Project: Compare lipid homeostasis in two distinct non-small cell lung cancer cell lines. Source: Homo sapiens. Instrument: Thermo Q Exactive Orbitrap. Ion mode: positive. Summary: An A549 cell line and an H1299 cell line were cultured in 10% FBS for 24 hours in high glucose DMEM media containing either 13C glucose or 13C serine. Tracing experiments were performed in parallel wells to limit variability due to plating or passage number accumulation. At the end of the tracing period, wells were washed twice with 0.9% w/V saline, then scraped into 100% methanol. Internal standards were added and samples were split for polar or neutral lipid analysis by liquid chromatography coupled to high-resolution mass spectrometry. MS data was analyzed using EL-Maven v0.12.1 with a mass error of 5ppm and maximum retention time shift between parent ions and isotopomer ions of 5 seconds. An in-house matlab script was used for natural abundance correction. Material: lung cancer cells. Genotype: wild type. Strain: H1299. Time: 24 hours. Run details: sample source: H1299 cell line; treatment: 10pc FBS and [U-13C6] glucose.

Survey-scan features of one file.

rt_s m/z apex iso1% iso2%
100 278.8680 9.8e5 - -
100 666.8358 6.8e5 - -
100 582.8356 6.7e5 - -
100 562.7851 5.2e5 - -
100 508.6230 4.6e5 - -
100 528.9220 4.3e5 - -
100 620.7436 3.7e5 - -
100 594.7022 3.7e5 - -
100 330.7529 3.6e5 - -
100 702.7466 3.2e5 - -
100 610.8740 3.2e5 - -
100 552.7177 3.1e5 - -
100 382.8868 3.1e5 - -
100 496.7563 3.1e5 - -
100 325.1254 3.0e5 - -
101 302.9122 9.7e5 - -
101 436.8005 8.1e5 - -
101 422.8235 6.5e5 - -
101 642.7913 6.4e5 - -
101 378.8419 5.1e5 - -
101 722.7973 3.6e5 - -
101 584.8326 8.9e5 - -
101 446.8680 6.2e5 - -
101 389.1357 5.8e5 - -
101 664.8388 5.6e5 - -
101 586.8296 4.5e5 - -
101 494.7591 4.4e5 - -
101 480.7821 4.4e5 - -
101 558.7911 4.2e5 - -
101 410.7589 3.0e5 - -
102 442.8739 2.2e6 - -
102 393.2972 1.7e6 25 -
102 526.8741 1.2e6 - -
102 360.8708 7.8e5 - -
102 500.8325 7.4e5 - -
102 518.8037 6.1e5 - -
102 724.7943 5.0e5 - -
102 658.7651 4.7e5 - -
102 576.7622 4.4e5 - -
102 413.2658 3.6e5 - -
102 520.8009 3.3e5 - -
102 380.8898 3.0e5 - -
102 401.9125 3.0e5 - -
102 386.9123 1.4e6 - -
102 524.8771 1.2e6 - -
102 441.2971 1.1e6 - -
102 319.0640 9.6e5 - -
102 304.9093 5.8e5 - -
102 462.8421 3.8e5 - -
102 470.7146 3.7e5 - -
102 506.8746 3.0e5 - -
103 608.8771 9.4e5 - -
103 434.8034 5.3e5 - -
103 393.0828 5.0e5 - -
103 277.9745 4.9e5 - -
103 264.0137 4.5e5 - -
103 640.7941 4.1e5 - -
103 390.9572 3.2e5 - -
103 328.9538 4.5e5 - -
103 447.9691 4.2e5 - -
103 296.8388 4.2e5 - -
103 716.7238 3.3e5 - -
104 318.8862 5.3e5 - -
104 636.7179 3.2e5 - -
104 403.9097 3.2e5 - -
104 282.8619 3.1e5 - -
104 660.7624 3.1e5 - -
104 460.8450 1.0e6 - -
104 690.8801 6.9e5 - -
104 682.8099 4.5e5 - -
104 376.8448 4.3e5 - -
104 320.8833 3.6e5 - -
104 726.7915 3.5e5 - -
104 470.9125 3.4e5 - -
104 718.7208 3.4e5 - -
104 442.3004 3.1e5 - -
105 688.8831 8.0e5 - -
105 622.8542 6.4e5 - -
105 368.0286 5.6e5 - -
105 598.8097 4.8e5 - -
105 438.7976 4.0e5 - -
105 294.8420 3.8e5 - -
105 578.7592 3.6e5 - -
105 574.7651 3.1e5 - -
105 468.9155 2.2e6 - -
105 410.9569 1.9e6 - -
105 331.0016 1.4e6 - -
105 390.0105 9.1e5 - -
105 540.8511 7.1e5 - -
105 542.8481 7.0e5 - -
105 303.9907 4.2e5 - -
105 252.8573 3.9e5 - -
105 528.8710 3.8e5 - -
105 742.7654 3.5e5 - -
106 548.9216 1.8e6 11 65
106 458.8479 1.1e6 - -
106 402.8864 8.3e5 - -
106 287.9385 6.0e5 - -
106 624.8513 5.7e5 - -
106 704.8572 5.0e5 - -
